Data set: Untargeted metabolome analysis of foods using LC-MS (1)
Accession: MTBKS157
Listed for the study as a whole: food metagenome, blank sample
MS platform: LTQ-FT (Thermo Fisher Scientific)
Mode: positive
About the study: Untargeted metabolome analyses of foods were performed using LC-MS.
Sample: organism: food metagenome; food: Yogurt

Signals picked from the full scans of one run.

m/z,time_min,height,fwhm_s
613.784,49.87,8.2e4,11
1180.647,49.87,7.9e4,13
906.323,49.87,6.3e4,9
1087.789,49.90,1.8e5,16
1180.145,49.90,1.1e5,14
1051.915,49.90,7.6e4,22
1027.809,49.93,2.2e5,16
1087.588,49.93,2.0e5,11
1027.559,49.93,1.9e5,14
1167.384,49.93,1.1e5,17
1027.308,49.93,1.0e5,13
1054.019,49.96,1.1e5,17
532.279,49.96,6.7e4,24
1298.956,50.02,1.7e5,15
1192.671,50.02,1.4e5,13
1039.367,50.02,1.0e5,13
1038.966,50.02,1.0e5,15
1184.836,50.02,8.6e4,8
1184.632,50.02,7.4e4,19
1167.884,50.02,7.0e4,17
1298.456,50.05,2.5e5,13
1298.205,50.05,1.7e5,13
1039.166,50.05,1.2e5,13
1297.954,50.05,6.5e4,10
596.836,50.08,2.0e5,15
767.685,50.12,7.3e4,12
1288.365,50.15,2.1e5,15
767.434,50.15,8.4e4,12
966.525,50.18,2.6e5,15
1420.004,50.18,6.6e4,13
1136.209,50.18,6.0e4,13
1022.577,50.22,1.3e5,15
1243.029,50.22,7.9e4,18
1419.756,50.22,7.3e4,11
467.739,50.24,2.8e5,13
1242.694,50.24,2.2e5,18
931.975,50.24,6.8e4,15
690.522,50.24,6.0e4,11
931.473,50.28,1.6e5,13
931.222,50.28,1.3e5,13
935.774,50.28,9.5e4,13
935.525,50.30,7.8e4,18
1241.023,50.33,3.1e5,20
1156.722,50.37,7.6e4,29
1436.110,50.45,2.5e5,15
1077.774,50.48,1.6e5,13
1078.275,50.48,8.5e4,13
1081.841,50.48,7.3e4,15
1091.314,50.52,8.8e4,13
1091.064,50.52,7.6e4,17
1087.321,50.52,7.0e4,13
1082.092,50.52,6.9e4,17
1087.068,50.52,6.5e4,15
1113.582,50.59,6.1e4,15
813.846,50.62,8.4e4,17
1355.031,50.66,3.2e5,12
1021.062,50.66,1.7e5,19
1026.293,50.66,1.6e5,19
1027.045,50.66,9.9e4,21
1020.811,50.66,7.4e4,12
1030.537,50.69,3.2e5,17
1030.287,50.69,2.9e5,19
1031.039,50.69,1.7e5,14
1030.035,50.69,1.5e5,17
1023.046,50.69,1.2e5,14
1362.047,50.69,1.1e5,23
1026.042,50.69,9.6e4,14
690.489,50.69,8.9e4,17
813.645,50.69,8.3e4,17
814.247,50.69,8.0e4,17
1356.220,50.69,6.8e4,17
1026.544,50.73,2.1e5,19
1017.501,50.73,1.8e5,19
1021.314,50.73,1.7e5,17
1022.796,50.73,9.0e4,17
1363.066,50.73,8.5e4,12
1362.726,50.73,7.9e4,17
613.771,50.73,7.9e4,17
814.047,50.73,7.4e4,17
613.750,50.76,7.9e4,8
690.466,50.76,7.7e4,10
1298.452,50.87,6.7e4,14
1445.654,50.96,6.8e4,22
1156.722,51.09,9.1e4,32
724.411,51.13,1.6e5,14
1057.075,51.23,3.3e5,13
1056.075,51.26,2.9e5,17
1055.827,51.34,1.3e5,15
932.480,51.50,1.3e5,14
1017.304,51.50,6.8e4,14
920.183,51.54,1.4e5,17
914.427,51.54,7.2e4,15
927.157,51.54,6.5e4,17
1379.774,51.57,9.9e4,17
1288.721,51.57,6.6e4,19
1281.711,51.60,1.7e5,21
690.544,51.60,6.7e4,11
914.763,51.63,7.4e4,19
1280.208,51.66,3.1e5,21
1282.214,51.66,9.1e4,23
613.801,51.69,1.3e5,23
690.525,51.69,1.3e5,12
1163.050,51.71,2.1e5,19
964.820,51.71,1.3e5,25
1052.490,51.71,1.3e5,15
962.240,51.71,1.1e5,26
562.070,51.71,1.0e5,25
959.673,51.71,9.5e4,25
789.171,51.71,9.3e4,15
1285.252,51.71,8.1e4,17
481.132,51.71,7.0e4,25
591.579,51.71,7.0e4,17
1381.007,51.71,6.6e4,10
596.323,51.71,6.3e4,8
518.461,51.71,6.2e4,28
793.761,51.74,2.2e5,12
595.572,51.74,1.4e5,15
843.093,51.74,1.3e5,23
776.140,51.74,1.3e5,12
517.715,51.74,1.2e5,25
519.210,51.74,1.2e5,25
613.813,51.74,9.6e4,17
788.438,51.74,8.5e4,15
1124.107,51.74,8.0e4,25
560.319,51.74,8.0e4,25
552.433,51.74,6.9e4,21
563.832,51.74,6.4e4,25
793.424,51.74,6.4e4,15
847.063,51.74,6.2e4,21
675.747,51.74,6.1e4,28
775.730,51.77,1.8e5,23
591.829,51.77,1.3e5,10
562.950,51.77,1.2e5,25
614.737,51.77,1.1e5,25
750.201,51.77,1.1e5,25
516.971,51.77,1.0e5,25
967.415,51.77,9.9e4,26
612.644,51.77,9.7e4,25
1120.605,51.77,9.7e4,25
747.085,51.77,9.6e4,19
561.193,51.77,9.1e4,25
748.640,51.77,8.8e4,26
552.423,51.77,8.6e4,25
677.019,51.77,7.8e4,28
1122.353,51.77,7.3e4,23
424.944,51.77,7.0e4,19
673.218,51.77,7.0e4,26
1182.158,51.77,6.8e4,17
1127.630,51.77,6.3e4,28
394.590,51.77,6.1e4,17
595.823,51.79,1.6e5,17
690.536,51.79,9.8e4,23
1285.143,51.79,8.3e4,18
1174.173,51.79,6.9e4,15
592.081,51.79,6.0e4,17
789.160,51.85,6.4e4,14
613.778,51.92,9.3e4,9
690.505,51.92,9.1e4,8
552.401,51.92,6.4e4,8
772.706,51.95,9.5e4,19
786.082,51.95,6.4e4,23
1158.570,51.98,2.4e5,19
772.731,51.98,2.0e5,19
790.738,51.98,1.4e5,23
1158.511,51.98,8.1e4,19
1169.638,51.98,6.0e4,17
785.413,52.01,8.4e4,21
1281.367,52.04,7.5e4,21
773.066,52.07,2.3e5,19
1161.152,52.07,1.4e5,21
1281.032,52.07,9.5e4,21
899.246,52.17,2.2e5,18
1171.113,52.17,1.2e5,18
1170.864,52.17,9.5e4,12
899.998,52.17,9.2e4,18
898.995,52.17,8.3e4,18
1198.328,52.20,2.4e5,16
899.497,52.20,1.8e5,18
1171.615,52.24,7.4e4,18
1174.635,52.27,1.3e5,17
656.342,52.27,9.3e4,14
908.520,52.30,1.7e5,17
1174.885,52.30,1.6e5,17
1071.831,52.34,2.2e5,17
1071.331,52.34,7.5e4,19
1071.581,52.38,2.2e5,17
1072.333,52.38,1.3e5,19
1051.747,52.38,6.5e4,27
1349.071,52.41,6.3e4,25
1010.549,52.45,2.9e5,19
1347.066,52.52,1.9e5,17
850.992,52.56,9.0e4,20
1114.103,52.62,2.3e5,14
1113.853,52.62,1.4e5,18
1114.605,52.62,1.1e5,18
1283.672,52.62,7.5e4,20
1283.339,52.62,7.3e4,20
1276.383,52.62,7.2e4,20
962.754,52.69,9.4e4,18
690.539,52.69,7.0e4,8
613.813,52.69,6.9e4,12
1278.013,52.69,6.7e4,18
1270.708,52.72,2.2e5,20
1264.944,52.72,1.4e5,18
949.477,52.72,1.3e5,16
953.782,52.72,1.1e5,21
953.531,52.72,9.3e4,20
958.761,52.72,8.9e4,12
1284.004,52.72,7.5e4,21
1272.353,52.72,7.0e4,14
1270.676,52.75,9.9e4,16
962.502,52.75,8.2e4,16
766.777,52.82,7.4e4,20
1149.662,52.86,6.3e4,20
1114.960,53.10,8.3e4,19
1109.283,53.14,3.1e5,19
1017.804,53.31,1.7e5,19
1017.303,53.31,7.9e4,16
1017.553,53.34,1.6e5,16
1422.778,53.69,9.9e4,26
1072.089,53.73,1.8e5,19
1067.772,53.73,1.4e5,17
1067.522,53.73,1.2e5,17
1072.592,53.73,9.1e4,19
1081.060,53.73,6.6e4,19
956.522,53.77,1.7e5,17
1071.838,53.77,1.3e5,19
1081.310,53.77,8.2e4,17
1422.738,53.77,6.1e4,10
957.524,53.81,2.0e5,19
1424.422,53.81,7.6e4,19
1275.027,53.85,1.6e5,19
1016.791,54.12,8.7e4,22
1006.999,54.16,2.6e5,20
1016.540,54.16,1.2e5,18
843.093,54.16,7.9e4,22
690.523,54.16,7.5e4,22
1342.230,54.16,6.9e4,18
1017.041,54.16,6.8e4,22
1341.695,54.19,3.2e5,15
1347.413,54.19,2.5e5,20
1011.310,54.19,2.1e5,20
1011.059,54.19,1.8e5,20
1063.345,54.19,1.6e5,15
1020.282,54.19,1.4e5,20
1353.089,54.19,9.4e4,22
1021.034,54.19,8.9e4,20
1349.044,54.19,7.5e4,18
750.201,54.19,6.7e4,25
1348.377,54.23,2.4e5,11
1020.533,54.23,1.8e5,20
1063.095,54.23,1.2e5,15
1347.374,54.23,8.8e4,13
1010.808,54.23,8.4e4,15
964.820,54.23,8.3e4,20
1016.291,54.23,7.9e4,22
962.240,54.23,7.8e4,22
519.209,54.23,7.4e4,25
562.949,54.23,7.3e4,22
1063.846,54.23,7.0e4,22
517.716,54.23,7.0e4,25
614.737,54.23,6.9e4,25
1006.960,54.23,6.7e4,25
1020.032,54.23,6.7e4,22
562.070,54.23,6.5e4,25
967.413,54.23,6.3e4,22
1120.607,54.23,6.3e4,18
789.166,54.23,6.2e4,22
613.799,54.26,6.8e4,36
970.541,54.65,9.8e4,14
1335.750,54.77,1.9e5,19
1002.062,54.77,1.8e5,19
1046.073,54.85,1.3e5,17
1045.822,54.85,1.1e5,17
1199.617,54.85,7.3e4,19
600.311,54.89,7.5e4,17
404.206,72.16,1.9e5,23
387.180,72.16,1.1e5,21
790.378,72.20,1.6e5,17
253.086,72.76,1.9e5,8
253.082,73.14,1.6e5,28
562.950,73.14,6.2e4,26
776.216,73.17,1.1e5,22
650.176,73.20,1.5e5,24
854.583,92.84,6.2e4,36
810.556,93.18,6.8e4,35
766.530,93.58,9.2e4,39
722.504,93.83,1.0e5,35
678.478,94.17,1.1e5,36
634.452,94.53,9.4e4,38
590.426,94.87,8.1e4,38
520.269,97.73,7.1e4,20
654.332,101.05,1.4e5,13
637.306,101.05,9.5e4,11
592.548,101.20,8.9e4,17
280.263,101.23,2.7e5,17
667.570,104.05,8.0e4,15
594.564,104.96,1.7e5,12
325.937,105.11,9.2e4,6
535.838,105.14,8.6e4,8
